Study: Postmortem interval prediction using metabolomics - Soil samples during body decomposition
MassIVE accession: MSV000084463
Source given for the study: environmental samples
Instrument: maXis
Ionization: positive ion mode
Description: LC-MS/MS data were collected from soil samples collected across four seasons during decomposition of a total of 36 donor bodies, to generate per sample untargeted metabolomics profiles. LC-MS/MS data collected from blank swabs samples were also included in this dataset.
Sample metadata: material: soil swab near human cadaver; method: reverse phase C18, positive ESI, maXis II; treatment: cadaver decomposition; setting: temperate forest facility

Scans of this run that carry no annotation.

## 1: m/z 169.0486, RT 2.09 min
93.0344 = 9.1
126.0299 = 4.9
127.0078 = 5.3
139.9905 = 6.6
141.0586 = 10.4
141.0904 = 10.7
151.0775 = 7.6
169.0472 = 100.0

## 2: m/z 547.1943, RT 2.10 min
233.0739 = 14.4
337.1022 = 100.0
338.1084 = 18.7

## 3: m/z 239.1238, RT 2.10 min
104.9701 = 13.6
104.9970 = 4.3
105.0288 = 13.6
109.0997 = 13.8
117.0960 = 11.7
163.0294 = 11.2
163.0750 = 100.0
164.0370 = 16.4
164.0825 = 14.3
165.0852 = 11.4
167.0661 = 10.0
181.0721 = 18.3
185.0157 = 11.2
191.0027 = 18.6
225.0143 = 4.3
235.0508 = 12.4

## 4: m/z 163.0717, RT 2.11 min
105.0106 = 9.9
105.0306 = 26.0
145.0092 = 11.2
163.0737 = 100.0

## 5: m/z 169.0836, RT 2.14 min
83.0478 = 3.7
95.0818 = 14.3
100.0696 = 11.4
107.0788 = 13.3
141.0502 = 13.5
169.0835 = 100.0

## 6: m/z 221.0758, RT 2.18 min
79.0518 = 4.2
105.1281 = 6.9
204.0600 = 10.4
221.0749 = 100.0

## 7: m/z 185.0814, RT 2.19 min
154.0410 = 12.5
161.9701 = 9.0
167.1005 = 8.8
169.0804 = 11.0
183.1002 = 9.1
185.0836 = 100.0

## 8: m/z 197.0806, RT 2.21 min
103.0694 = 46.5
125.0598 = 70.0
149.0411 = 25.0
151.0251 = 32.9
151.0560 = 12.1
151.0755 = 23.6
152.0018 = 36.4
155.1071 = 40.7
167.0222 = 27.2
179.0651 = 36.4
181.0921 = 100.0

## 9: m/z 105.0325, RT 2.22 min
105.0066 = 13.0
105.0342 = 100.0
105.1057 = 4.3
105.2803 = 5.1

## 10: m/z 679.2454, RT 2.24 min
337.1028 = 52.0
338.0672 = 3.1
338.1100 = 12.4
365.1344 = 100.0
366.1330 = 19.8
367.1455 = 3.2
368.1159 = 3.1

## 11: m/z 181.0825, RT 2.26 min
137.0215 = 14.5
159.9653 = 16.7
163.0630 = 20.7
181.0807 = 100.0

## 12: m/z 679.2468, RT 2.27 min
337.1035 = 65.1
338.1027 = 9.8
365.1338 = 100.0
366.1346 = 31.0
367.1083 = 3.1
367.1410 = 4.0

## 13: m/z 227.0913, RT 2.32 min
119.0739 = 32.6
127.1162 = 15.6
147.0428 = 21.4
148.0632 = 17.0
149.0367 = 29.5
149.0642 = 62.1
155.0785 = 20.1
156.0656 = 25.0
162.0996 = 14.7
165.0940 = 19.6
166.0686 = 19.2
169.0810 = 21.4
173.0536 = 25.9
173.0791 = 21.0
181.0529 = 18.8
182.1022 = 24.1
193.1118 = 14.3
209.0928 = 34.8
209.1557 = 46.0
210.8150 = 23.2
211.0987 = 100.0
213.0141 = 17.4

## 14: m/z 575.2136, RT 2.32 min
186.9503 = 3.9
234.0753 = 6.5
257.1078 = 3.1
261.1070 = 36.5
262.1103 = 7.8
285.0835 = 4.4
337.1064 = 100.0
338.0243 = 3.5
338.0575 = 3.7
338.1066 = 15.1
357.2013 = 3.7
357.2335 = 3.2
365.0054 = 6.2
365.0862 = 7.1
365.1349 = 63.2
366.1311 = 18.3
367.1107 = 3.7
367.1370 = 3.1
369.1520 = 3.9
380.1550 = 3.7
414.1684 = 3.3
557.1673 = 3.3

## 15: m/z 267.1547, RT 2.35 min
129.0513 = 7.7
134.9996 = 19.1
139.0717 = 33.5
171.1331 = 20.1
197.0909 = 28.7
202.9462 = 22.5
209.0716 = 23.0
215.0187 = 17.7
249.1143 = 30.6
251.1693 = 12.9
261.0154 = 18.2
261.0640 = 28.7
262.0802 = 32.1
267.1570 = 100.0

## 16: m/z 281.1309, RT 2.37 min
86.0228 = 14.4
98.9778 = 14.8
99.0444 = 6.1
105.0336 = 7.1
179.1535 = 9.9
181.1571 = 6.3
182.9664 = 8.3
199.0595 = 7.3
201.0196 = 8.9
209.1662 = 9.1
221.1450 = 5.7
223.0974 = 11.2
246.1929 = 12.2
255.8792 = 3.6
265.1025 = 8.5
265.1324 = 6.7
271.0077 = 11.2
279.0850 = 15.2
279.1882 = 7.9
279.2245 = 6.3
281.1321 = 100.0

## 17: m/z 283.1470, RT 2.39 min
95.0845 = 8.2
99.0260 = 9.8
123.1168 = 10.1
127.1527 = 8.0
153.1611 = 7.3
157.1207 = 11.4
164.0831 = 10.8
166.0530 = 10.7
167.1415 = 9.6
177.1493 = 11.7
237.1024 = 8.5
243.0483 = 9.2
247.2328 = 16.9
263.2262 = 7.8
265.1197 = 14.4
265.2391 = 12.6
266.2597 = 16.9
267.0760 = 7.1
278.0583 = 7.3
279.1451 = 10.3
281.0971 = 8.9
283.1497 = 100.0

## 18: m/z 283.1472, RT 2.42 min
113.1366 = 8.6
121.1005 = 7.3
123.0443 = 8.7
163.1469 = 10.2
176.1158 = 9.8
177.1328 = 13.3
191.1814 = 8.4
212.1472 = 12.0
213.1708 = 8.7
223.1755 = 8.0
223.2256 = 9.8
245.0899 = 8.9
248.1146 = 7.8
264.1283 = 9.1
264.2138 = 12.6
265.0875 = 8.6
265.1527 = 8.9
265.2592 = 7.1
266.2635 = 7.6
281.0982 = 10.7
281.1630 = 11.7
283.1509 = 100.0

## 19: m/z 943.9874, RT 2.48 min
193.0636 = 71.1
236.9826 = 100.0
260.9327 = 84.6
281.0625 = 76.9
285.1104 = 96.1
326.1027 = 90.4
338.1166 = 63.5
361.0515 = 76.9
380.9300 = 53.8
391.8908 = 78.8
411.2359 = 82.6
445.0988 = 61.5
504.3117 = 71.1
528.0612 = 90.4
569.1713 = 59.6
605.2729 = 73.1
611.1271 = 94.2
655.9663 = 67.3
756.9918 = 44.2
769.9917 = 71.1
808.0777 = 63.5
928.8089 = 44.2

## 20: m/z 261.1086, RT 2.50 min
123.0868 = 3.2
136.8428 = 0.6
171.0835 = 3.3
227.0554 = 1.4
261.1055 = 100.0

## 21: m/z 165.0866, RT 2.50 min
107.0829 = 9.0
120.0835 = 11.4
143.9952 = 11.9
162.0093 = 9.5
165.0858 = 100.0

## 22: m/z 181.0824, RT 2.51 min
113.9652 = 15.2
134.0212 = 8.1
146.1281 = 14.7
159.9263 = 17.4
160.9750 = 16.5
165.0902 = 12.3
181.0817 = 100.0

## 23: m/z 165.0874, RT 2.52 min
102.9658 = 15.2
114.0243 = 20.1
147.0457 = 11.3
161.0107 = 2.5
162.0096 = 15.7
165.0847 = 100.0

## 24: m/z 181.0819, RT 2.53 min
119.0904 = 18.9
159.9389 = 18.4
162.0900 = 36.0
163.0592 = 20.2
181.0843 = 100.0

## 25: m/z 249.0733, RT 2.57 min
115.0752 = 12.3
131.0487 = 11.5
175.0967 = 19.8
176.0982 = 13.5
185.1131 = 31.7
186.1245 = 10.0
203.1371 = 7.8
213.1072 = 48.9
214.0647 = 3.5
214.1066 = 8.2
215.0246 = 16.0
217.0438 = 5.5
231.1008 = 12.7
231.1251 = 18.2
231.7853 = 3.9
233.1195 = 14.7
243.9732 = 9.4
249.0766 = 100.0

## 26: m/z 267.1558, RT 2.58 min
125.0574 = 9.3
144.9684 = 5.7
173.0983 = 8.7
179.1040 = 8.3
183.0054 = 7.6
209.1079 = 3.6
215.0224 = 5.6
223.0111 = 8.3
225.1036 = 9.2
227.0238 = 6.7
229.1212 = 7.3
231.1253 = 3.9
233.1896 = 5.9
235.0097 = 7.4
248.1185 = 9.2
249.1025 = 10.7
249.1320 = 11.2
250.1527 = 4.3
265.2532 = 5.3
267.1544 = 100.0

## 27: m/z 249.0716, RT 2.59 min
105.0182 = 7.2
111.0668 = 5.9
111.0821 = 8.4
158.0543 = 7.7
158.0859 = 9.2
169.0671 = 5.9
175.0981 = 43.7
185.1164 = 6.1
197.0090 = 5.3
213.0607 = 6.7
213.1106 = 7.6
215.0354 = 7.6
231.0514 = 13.3
231.1106 = 13.5
231.1630 = 5.9
249.0708 = 100.0

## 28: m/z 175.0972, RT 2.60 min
111.0760 = 39.2
117.1421 = 17.6
129.0853 = 43.1
139.0980 = 43.1
140.0707 = 17.6
157.0595 = 100.0
157.0827 = 19.6
158.0875 = 52.9

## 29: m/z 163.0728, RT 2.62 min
105.0363 = 29.8
163.0704 = 100.0

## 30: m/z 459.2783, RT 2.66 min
133.0910 = 100.0
164.0922 = 47.5
177.0935 = 37.3
177.1138 = 63.5
179.0361 = 39.8
179.1254 = 39.0
221.0610 = 45.8
221.1423 = 60.2
222.1416 = 61.0
223.0617 = 36.4
233.0008 = 48.3
233.0720 = 84.8
237.0269 = 34.8
247.0941 = 56.8
261.1174 = 36.4
297.0747 = 34.8
316.9485 = 66.9
359.1015 = 41.5
369.1264 = 44.1
415.2520 = 85.6
439.1972 = 37.3
441.2168 = 65.2

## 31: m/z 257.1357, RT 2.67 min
106.0397 = 98.7
121.1003 = 42.9
123.8508 = 14.3
129.0855 = 94.8
151.1082 = 79.3
169.0190 = 54.5
181.1281 = 67.5
183.0686 = 85.7
187.0273 = 79.3
215.0308 = 50.6
233.0563 = 100.0
235.0443 = 55.8
237.1214 = 42.9
241.1517 = 77.9
251.0592 = 45.5

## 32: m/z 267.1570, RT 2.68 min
131.0622 = 8.3
141.0682 = 6.9
146.0667 = 8.1
157.0310 = 7.8
157.0535 = 6.1
163.0353 = 9.3
171.0790 = 7.3
172.0508 = 9.6
173.0590 = 7.6
184.0538 = 6.7
187.0436 = 6.5
187.0785 = 16.7
196.0643 = 7.4
204.0719 = 6.7
231.0878 = 8.1
232.1127 = 6.5
234.9881 = 8.6
249.0413 = 7.0
249.1137 = 100.0
250.1122 = 11.0
251.1230 = 11.2
251.1599 = 6.7

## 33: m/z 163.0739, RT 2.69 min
104.9848 = 17.7
105.0309 = 22.8
130.0622 = 14.4
150.0183 = 9.5
163.0720 = 100.0

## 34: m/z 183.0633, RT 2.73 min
124.0831 = 9.2
131.9734 = 10.4
141.9490 = 9.8
159.9654 = 45.8
183.0617 = 100.0

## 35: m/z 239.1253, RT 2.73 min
85.1044 = 18.1
95.0513 = 22.2
105.0368 = 41.3
117.0920 = 11.1
118.0990 = 19.4
125.0971 = 17.8
163.0218 = 18.4
163.0762 = 100.0
163.1232 = 5.7
164.0791 = 35.5
165.0421 = 3.8
196.1294 = 10.5
203.0960 = 15.9
222.1165 = 9.5
233.0591 = 13.3

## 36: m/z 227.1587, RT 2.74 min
85.0613 = 15.4
90.9633 = 10.5
99.0787 = 11.7
123.0698 = 18.7
127.0792 = 12.8
144.9897 = 14.0
149.0352 = 15.1
149.0536 = 19.8
149.1349 = 17.5
151.1178 = 8.2
167.1190 = 16.1
167.1395 = 18.2
169.0241 = 16.3
191.1421 = 31.5
192.1496 = 14.2
196.0659 = 10.7
209.0980 = 12.6
209.1192 = 11.0
209.1515 = 100.0
210.0855 = 8.4
211.0921 = 10.0
211.1261 = 11.0

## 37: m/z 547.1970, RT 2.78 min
233.0367 = 3.6
233.0792 = 12.2
337.1042 = 100.0
338.1083 = 21.6
339.1079 = 3.8

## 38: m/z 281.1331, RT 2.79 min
83.0899 = 60.9
123.0133 = 58.7
123.0459 = 68.5
125.0241 = 57.6
135.1118 = 41.3
159.1203 = 48.9
185.0566 = 46.7
185.1621 = 100.0
204.9930 = 53.3
207.1059 = 70.7
209.0699 = 50.0
209.1719 = 50.0
214.9791 = 56.5
221.2284 = 35.9
222.1156 = 57.6
245.0909 = 54.4
245.1180 = 63.0
246.2502 = 71.8
263.2451 = 57.6
270.1593 = 56.5
279.1358 = 64.1
279.1803 = 42.4

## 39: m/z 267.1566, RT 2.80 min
113.0187 = 4.1
123.0799 = 5.6
127.0774 = 5.5
135.0795 = 4.9
157.1105 = 4.1
173.0111 = 4.6
189.1019 = 5.6
193.0777 = 4.5
197.0914 = 4.2
197.1751 = 6.2
203.1329 = 4.4
231.1301 = 6.0
233.1555 = 6.7
237.0675 = 4.8
244.0270 = 6.0
248.1255 = 4.5
249.1093 = 85.5
249.1513 = 7.5
250.1093 = 18.7
251.2026 = 4.7
265.1432 = 8.7
267.1528 = 100.0

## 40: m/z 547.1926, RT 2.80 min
233.0749 = 10.7
337.1038 = 100.0
338.1058 = 11.6
339.1085 = 3.6

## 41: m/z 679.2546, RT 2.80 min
243.0867 = 3.3
337.0265 = 7.4
337.1007 = 48.4
338.1083 = 17.8
365.1338 = 100.0
366.0683 = 4.3
366.1393 = 38.1

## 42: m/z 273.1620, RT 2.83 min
177.0073 = 3.7
188.9854 = 1.9
191.0551 = 3.5
215.0110 = 4.3
221.0771 = 1.4
239.0996 = 3.9
255.0804 = 3.1
255.1201 = 4.4
257.1729 = 3.3
271.1402 = 3.7
273.1661 = 100.0

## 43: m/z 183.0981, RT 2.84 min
93.0692 = 21.2
113.9616 = 37.9
127.1172 = 83.3
159.9627 = 100.0
165.0851 = 80.3

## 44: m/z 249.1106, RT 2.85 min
117.0837 = 10.3
128.0394 = 12.3
133.0645 = 12.3
157.0674 = 11.1
159.0780 = 14.7
160.0542 = 11.8
160.0837 = 26.8
161.1024 = 12.0
169.0865 = 12.5
171.0729 = 16.7
183.0630 = 12.5
186.0683 = 9.8
187.0739 = 15.7
189.0841 = 12.3
204.0669 = 7.6
204.0835 = 10.3
215.0865 = 12.5
219.0884 = 13.3
221.1157 = 12.0
226.0171 = 13.3
231.0981 = 11.3
249.1079 = 100.0

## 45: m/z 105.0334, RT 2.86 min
95.0534 = 10.8
105.0331 = 100.0

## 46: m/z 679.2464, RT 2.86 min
337.1044 = 43.7
338.1085 = 15.5
365.1309 = 100.0
366.1384 = 26.0
367.1335 = 3.7
367.1567 = 6.1

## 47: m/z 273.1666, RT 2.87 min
100.0780 = 3.3
103.9314 = 1.9
105.0376 = 3.1
169.0479 = 2.9
173.1125 = 3.1
227.0565 = 2.7
231.0936 = 3.6
249.0647 = 2.5
255.1240 = 2.4
271.1019 = 1.6
273.1646 = 100.0

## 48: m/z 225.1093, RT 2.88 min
123.0729 = 19.1
127.0897 = 16.9
127.1142 = 38.2
133.1042 = 25.9
148.0463 = 24.7
149.1120 = 12.7
151.1066 = 22.1
157.1199 = 21.0
163.1129 = 9.4
167.1475 = 8.6
171.0473 = 12.7
191.0716 = 10.1
191.1410 = 16.5
204.9744 = 13.1
209.1529 = 17.2
225.1073 = 100.0

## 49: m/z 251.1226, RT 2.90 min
97.0295 = 19.7
129.0574 = 20.1
133.1081 = 23.7
165.0884 = 14.7
169.0803 = 14.7
175.1377 = 17.6
187.0728 = 19.4
189.0568 = 17.2
189.1005 = 15.4
219.0114 = 15.8
226.0334 = 14.7
226.9484 = 4.7
233.1264 = 17.6
233.1674 = 23.7
235.1202 = 20.1
251.1241 = 100.0

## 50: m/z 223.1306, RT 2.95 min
143.1033 = 15.7
189.1168 = 5.4
204.9926 = 7.0
223.1291 = 100.0

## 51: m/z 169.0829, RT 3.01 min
95.0799 = 8.7
126.9931 = 10.4
145.0082 = 11.3
145.9978 = 6.4
169.0802 = 100.0

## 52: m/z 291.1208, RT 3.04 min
101.0667 = 7.6
164.0837 = 5.0
191.0974 = 10.4
211.1132 = 4.9
221.1017 = 7.3
223.0872 = 7.2
231.0449 = 8.8
263.0820 = 5.5
267.1213 = 8.4
289.1389 = 5.6
289.1958 = 6.8
291.1174 = 100.0

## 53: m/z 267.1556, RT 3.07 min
101.0550 = 6.0
107.0868 = 4.9
110.9872 = 3.9
141.0883 = 5.7
169.0141 = 3.8
176.9984 = 5.9
191.1118 = 6.1
197.1176 = 3.6
203.1432 = 6.2
205.0733 = 4.0
208.0468 = 4.7
208.1393 = 3.7
209.1144 = 9.7
211.1093 = 5.4
215.1396 = 4.3
226.9982 = 3.6
245.0654 = 10.6
249.1063 = 4.0
249.1373 = 10.9
263.0730 = 12.5
265.1412 = 25.2
267.1524 = 100.0

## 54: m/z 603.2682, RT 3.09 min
182.0269 = 8.4
191.1146 = 8.2
227.0580 = 23.0
233.0811 = 9.4
243.0454 = 8.2
245.0650 = 16.6
255.0897 = 9.7
261.1068 = 24.2
262.1207 = 11.6
263.0791 = 23.4
289.1375 = 10.0
303.1176 = 8.4
337.1036 = 11.8
365.1104 = 45.3
365.1350 = 44.2
366.1271 = 8.6
395.1629 = 11.2
395.2076 = 17.7
399.1593 = 11.1
415.0667 = 9.3
415.1637 = 100.0
416.1396 = 11.1

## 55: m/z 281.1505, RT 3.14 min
98.9751 = 22.5
105.0338 = 19.5
107.0472 = 100.0
108.0533 = 21.0
129.0922 = 15.3
133.0648 = 26.3
153.1304 = 13.4
158.9968 = 33.4
161.1016 = 22.9
163.1454 = 10.7
187.0838 = 11.8
187.1090 = 53.6
188.1160 = 10.5
205.2026 = 11.3
217.1946 = 10.7
218.9762 = 11.8
219.0114 = 14.3
223.0716 = 10.1
252.1558 = 11.8
263.1477 = 14.3
268.0958 = 40.6
281.1502 = 90.5

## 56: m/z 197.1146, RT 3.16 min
105.0245 = 11.3
123.0412 = 18.6
128.0424 = 9.6
142.1208 = 13.4
151.0779 = 13.1
179.0247 = 18.3
179.0529 = 8.7
179.0741 = 11.3
193.0497 = 14.2
197.1163 = 100.0

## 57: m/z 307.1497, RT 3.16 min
99.0392 = 61.3
115.0353 = 33.0
128.0802 = 55.7
163.0950 = 43.4
183.1313 = 41.5
203.1429 = 50.0
227.0560 = 39.6
233.0810 = 41.5
245.1290 = 51.9
271.2094 = 31.1
271.7486 = 42.5
273.0808 = 47.2
285.0308 = 40.6
289.0691 = 39.6
297.0228 = 30.2
302.1950 = 49.1
305.1137 = 67.9
305.1397 = 100.0
305.1984 = 34.0
305.2399 = 19.8

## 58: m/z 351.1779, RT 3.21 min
133.0518 = 11.5
169.0082 = 7.4
169.1224 = 4.2
237.1000 = 5.9
247.1042 = 6.2
264.0963 = 4.5
265.0293 = 9.1
290.0600 = 5.5
291.3494 = 9.5
293.1260 = 6.5
296.9935 = 4.3
299.1782 = 4.1
311.1150 = 7.7
321.0298 = 1.7
325.0553 = 4.1
327.1519 = 7.2
333.1688 = 6.2
333.2265 = 7.3
337.0821 = 7.3
349.1644 = 21.9
351.1733 = 100.0

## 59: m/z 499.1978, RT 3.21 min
90.9727 = 11.8
164.0768 = 13.8
185.1218 = 16.0
187.0908 = 14.1
193.0835 = 12.1
233.0769 = 14.3
237.0612 = 11.5
253.1252 = 11.0
261.0734 = 37.6
261.1134 = 26.4
267.0435 = 14.6
269.0387 = 20.5
277.1165 = 18.8
287.2826 = 16.9
304.1464 = 13.2
313.1049 = 16.3
315.1288 = 17.1
337.1011 = 24.2
379.1852 = 13.5
496.9745 = 16.6
497.1710 = 28.1
499.1984 = 100.0

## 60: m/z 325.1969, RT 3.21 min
93.0744 = 14.6
111.1180 = 9.8
121.0991 = 9.6
163.1347 = 6.8
198.1418 = 12.2
199.1447 = 6.8
202.0935 = 9.4
207.1449 = 12.6
229.1557 = 7.0
232.1367 = 10.4
235.1460 = 9.0
247.2451 = 7.0
248.2193 = 12.0
266.2548 = 9.4
269.0773 = 8.6
289.1703 = 9.8
291.1021 = 11.6
292.1348 = 9.8
299.1182 = 8.8
308.1211 = 7.8
323.1874 = 7.0
325.1990 = 100.0

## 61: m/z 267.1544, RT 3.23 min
97.0650 = 12.7
105.0339 = 19.7
123.0742 = 13.9
151.0383 = 19.1
223.2062 = 22.3
227.0339 = 13.3
236.1361 = 14.5
249.1011 = 13.3
267.1541 = 100.0

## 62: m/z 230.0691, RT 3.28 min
103.0676 = 30.4
105.0316 = 100.0
106.0340 = 22.6
139.0553 = 25.2
149.0560 = 76.1
150.0604 = 64.8
160.9948 = 20.9
161.9856 = 15.6
163.0235 = 22.2
178.9990 = 16.5
193.1131 = 19.1
197.0010 = 17.0
208.0534 = 17.0
211.0998 = 14.8
212.0977 = 30.4
213.0885 = 28.7
215.0216 = 28.7

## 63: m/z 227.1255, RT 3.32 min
105.0356 = 47.7
109.1092 = 19.5
111.0453 = 21.1
119.0033 = 27.3
145.0122 = 17.6
149.0368 = 34.8
149.0583 = 100.0
191.1051 = 39.8
195.0735 = 10.9
209.0997 = 11.7
209.1262 = 40.6
209.1556 = 80.1
210.1003 = 9.8
211.0645 = 5.1
211.0907 = 56.6
212.0996 = 19.5
227.1224 = 71.1
